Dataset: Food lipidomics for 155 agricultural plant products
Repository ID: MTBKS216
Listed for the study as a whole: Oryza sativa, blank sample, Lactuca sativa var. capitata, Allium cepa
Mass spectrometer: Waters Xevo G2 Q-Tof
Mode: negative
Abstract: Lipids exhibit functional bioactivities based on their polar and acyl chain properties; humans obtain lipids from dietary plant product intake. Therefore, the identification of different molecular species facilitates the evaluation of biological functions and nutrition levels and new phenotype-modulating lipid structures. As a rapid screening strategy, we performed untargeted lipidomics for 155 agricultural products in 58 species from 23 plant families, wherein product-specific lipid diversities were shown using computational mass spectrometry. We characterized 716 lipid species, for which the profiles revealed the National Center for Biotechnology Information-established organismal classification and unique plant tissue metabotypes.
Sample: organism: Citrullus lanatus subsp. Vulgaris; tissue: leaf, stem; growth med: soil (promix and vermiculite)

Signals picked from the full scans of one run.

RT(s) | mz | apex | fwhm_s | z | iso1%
91 | 131.038 | 2.5e2 | 1 | - | -
91 | 121.039 | 2.1e2 | 2 | - | -
91 | 297.872 | 3.7e2 | 4 | - | -
92 | 197.805 | 7.0e2 | 3 | - | -
92 | 160.844 | 2.8e2 | 2 | - | -
92 | 255.823 | 7.0e2 | 2 | - | -
92 | 162.841 | 2.4e2 | 2 | - | -
92 | 137.010 | 2.4e2 | 3 | - | -
92 | 210.947 | 2.4e2 | 3 | - | -
92 | 101.933 | 2.0e2 | 3 | - | -
93 | 257.820 | 6.1e2 | 5 | - | -
93 | 134.867 | 3.0e2 | 2 | - | -
93 | 671.472 | 2.3e2 | 2 | - | -
94 | 243.899 | 3.1e2 | 4 | - | -
94 | 341.087 | 3.4e2 | 7 | - | -
94 | 322.713 | 4.3e2 | 4 | - | -
95 | 160.843 | 3.0e2 | 1 | - | -
95 | 243.903 | 3.8e2 | 3 | - | -
95 | 299.868 | 4.3e2 | 3 | - | -
95 | 886.485 | 2.1e2 | 1 | - | -
96 | 563.180 | 6.3e2 | 2 | - | -
96 | 130.040 | 2.0e2 | 3 | - | -
96 | 162.840 | 4.0e2 | 3 | - | -
96 | 560.313 | 2.8e2 | 2 | - | -
96 | 261.891 | 4.9e2 | 2 | - | -
96 | 322.720 | 5.2e2 | 4 | - | -
96 | 325.182 | 4.2e2 | 2 | - | -
96 | 669.452 | 2.7e2 | 4 | 1 | 52
97 | 158.974 | 5.8e2 | 5 | - | -
97 | 565.335 | 2.7e2 | 3 | - | -
98 | 297.869 | 3.5e2 | 1 | - | -
98 | 121.040 | 3.3e2 | 3 | - | -
98 | 119.025 | 3.2e2 | 3 | - | -
98 | 931.488 | 2.6e2 | 4 | - | -
99 | 243.899 | 3.6e2 | 3 | - | -
99 | 261.891 | 3.7e2 | 5 | - | -
99 | 137.008 | 3.3e2 | 1 | - | -
99 | 297.871 | 3.0e2 | 3 | - | -
100 | 210.950 | 2.3e2 | 2 | - | -
100 | 136.051 | 1.9e2 | 3 | - | -
100 | 144.881 | 3.9e2 | 4 | - | -
100 | 563.182 | 2.3e2 | 3 | - | -
101 | 883.464 | 2.0e2 | 3 | - | -
101 | 318.723 | 5.1e2 | 1 | - | -
102 | 477.274 | 2.3e2 | 2 | - | -
102 | 199.806 | 3.6e2 | 2 | - | -
102 | 137.009 | 3.6e2 | 2 | - | -
102 | 301.861 | 2.6e2 | 2 | - | -
102 | 160.843 | 2.4e2 | 3 | - | -
102 | 324.715 | 2.0e2 | 3 | - | -
102 | 261.895 | 3.9e2 | 4 | - | -
102 | 142.884 | 2.2e2 | 4 | - | -
103 | 564.339 | 4.4e2 | 4 | - | -
103 | 691.430 | 2.4e2 | 5 | - | -
103 | 322.718 | 3.8e2 | 4 | - | -
103 | 106.041 | 2.0e2 | 4 | - | -
103 | 134.036 | 2.2e2 | 3 | - | -
103 | 477.282 | 2.7e2 | 2 | - | -
104 | 107.026 | 2.6e2 | 1 | - | -
104 | 259.820 | 2.8e2 | 2 | - | -
105 | 257.817 | 7.0e2 | 4 | - | -
105 | 303.941 | 2.0e2 | 2 | - | -
105 | 144.883 | 3.4e2 | 2 | - | -
105 | 341.088 | 3.3e2 | 3 | - | -
106 | 322.714 | 2.9e2 | 1 | - | -
106 | 259.814 | 3.6e2 | 1 | - | -
106 | 222.828 | 2.0e2 | 2 | - | -
106 | 245.893 | 2.2e2 | 3 | - | -
106 | 137.010 | 2.0e2 | 2 | - | -
107 | 146.967 | 2.6e2 | 3 | - | -
107 | 320.722 | 4.7e2 | 4 | - | -
107 | 223.838 | 3.2e2 | 2 | - | -
107 | 318.719 | 2.3e2 | 4 | - | -
107 | 148.049 | 4.7e2 | 1 | - | -
107 | 130.045 | 3.2e2 | 2 | - | -
107 | 739.424 | 2.8e2 | 2 | - | -
107 | 243.903 | 2.8e2 | 5 | - | -
107 | 142.882 | 2.6e2 | 2 | - | -
107 | 162.838 | 2.4e2 | 5 | - | -
107 | 144.927 | 2.3e2 | 5 | - | -
108 | 257.820 | 6.1e2 | 10 | - | -
108 | 255.824 | 5.9e2 | 14 | - | -
108 | 263.892 | 2.2e2 | 3 | - | -
108 | 220.848 | 2.2e2 | 2 | - | -
108 | 144.917 | 3.8e2 | 1 | - | -
108 | 160.842 | 3.0e2 | 6 | - | -
108 | 261.894 | 2.8e2 | 3 | - | -
109 | 723.440 | 6.1e2 | 1 | - | -
109 | 761.406 | 3.4e2 | 5 | - | -
109 | 669.451 | 2.9e2 | 6 | - | -
109 | 299.867 | 2.7e2 | 2 | - | -
109 | 107.023 | 2.7e2 | 4 | - | -
109 | 837.487 | 2.5e2 | 4 | - | -
109 | 563.165 | 2.5e2 | 5 | - | -
109 | 648.141 | 1.9e2 | 3 | - | -
110 | 883.421 | 3.4e2 | 4 | - | -
110 | 646.117 | 3.4e2 | 4 | - | -
110 | 853.498 | 2.1e2 | 4 | - | -
111 | 225.797 | 2.6e2 | 6 | - | -
112 | 199.805 | 5.5e2 | 11 | - | -
